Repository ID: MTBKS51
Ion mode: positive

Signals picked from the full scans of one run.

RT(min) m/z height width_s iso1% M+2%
17.88 169.978 9.4e1 4 - -
17.88 184.989 7.5e1 3 - -
17.88 123.958 6.5e1 7 - -
17.88 312.884 6.3e1 7 - -
17.89 121.961 1.1e2 9 - -
17.89 307.875 5.8e1 5 - -
17.89 298.877 5.4e1 4 - -
17.89 326.878 4.9e1 3 - -
17.89 512.822 3.7e1 10 - -
17.89 127.968 3.5e1 11 - -
17.90 307.869 4.6e1 4 - -
17.90 404.787 3.9e1 4 - -
17.90 143.042 3.7e1 9 - -
17.91 110.521 8.3e1 14 - -
17.91 301.891 4.9e1 6 - -
17.91 176.975 4.1e1 3 - -
17.92 304.890 1.1e2 3 - -
17.92 171.995 1.0e2 13 - -
17.92 153.003 5.3e1 5 - -
17.92 262.868 5.1e1 4 - -
17.92 192.982 4.8e1 3 - -
17.92 117.939 3.4e1 9 - -
17.93 256.876 8.1e1 2 - -
17.93 115.966 5.5e1 6 - -
17.93 152.956 5.4e1 9 - -
17.93 138.995 5.3e1 12 - -
17.93 199.989 5.0e1 8 - -
17.93 371.793 4.4e1 9 - -
17.93 109.022 3.8e1 11 - -
17.94 169.980 8.8e1 15 - -
17.94 247.943 7.2e1 6 - -
17.94 184.984 6.9e1 5 - -
17.94 144.986 6.3e1 10 - -
17.94 126.965 5.7e1 14 - -
17.94 112.959 4.9e1 20 - -
17.94 404.796 4.5e1 6 - -
17.94 597.641 3.4e1 5 - -
17.94 275.888 9.5e1 8 - -
17.94 145.931 6.1e1 4 - -
17.94 102.015 5.9e1 12 - -
17.94 494.808 5.4e1 5 - -
17.94 276.894 5.4e1 7 - -
17.95 304.886 1.1e2 3 - -
17.95 147.970 1.0e2 14 - -
17.95 183.985 6.8e1 9 - -
17.95 270.886 5.4e1 7 - -
17.96 156.972 1.1e2 14 - -
17.96 230.882 3.5e1 7 - -
17.97 254.863 7.6e1 4 - -
17.98 361.795 4.1e1 12 - -
17.99 254.859 7.2e1 8 - -
17.99 480.716 6.7e1 10 - -
17.99 263.867 6.2e1 13 - -
17.99 129.958 4.3e1 9 - -
17.99 146.980 3.9e1 7 - -
17.99 247.945 7.5e1 9 - -
17.99 406.788 4.4e1 7 - -
18.00 304.891 7.7e1 10 - -
18.00 152.999 5.1e1 6 - -
18.00 131.972 3.4e1 10 - -
18.01 244.874 4.3e1 6 - -
18.01 256.852 4.1e1 5 - -
18.02 247.871 3.4e1 3 - -
18.03 318.793 6.8e1 13 - -
18.03 509.716 4.8e1 10 - -
18.03 481.725 3.8e1 13 - -
18.03 143.045 3.7e1 9 - -
18.04 363.790 1.3e2 11 - -
18.04 115.968 6.9e1 17 - -
18.06 125.962 3.7e1 4 - -
18.07 117.963 3.7e1 9 - -
18.08 363.787 1.1e2 6 - -
18.08 169.977 5.6e1 5 - -
18.08 140.956 3.7e1 6 - -
18.11 276.898 5.5e1 7 - -
18.12 295.879 5.1e1 5 - -
18.17 151.952 4.1e1 6 - -
18.18 184.980 4.0e1 7 - -
18.19 263.868 3.7e1 4 - -
18.21 115.964 3.4e1 4 - -
18.23 408.788 4.2e1 13 - -
18.26 158.003 6.2e1 25 - -
18.29 263.866 3.5e1 7 - -
18.46 246.865 5.1e1 8 - -
18.49 142.965 4.5e1 3 - -
18.54 142.962 3.7e1 17 - -
18.65 246.864 3.9e1 9 - -
18.65 258.885 3.4e1 7 - -
18.68 145.935 5.6e1 17 - -
18.69 146.939 4.8e1 24 - -
18.76 107.950 3.6e1 9 11 -
18.82 145.931 4.6e1 7 - -
18.82 146.937 4.1e1 8 - -
18.93 128.953 4.4e1 7 - -
19.08 145.933 5.1e1 3 - -
19.20 145.930 4.7e1 8 - -
19.25 158.962 7.9e1 17 - -
19.28 130.970 3.8e1 6 - -
19.40 128.949 4.6e1 7 - -
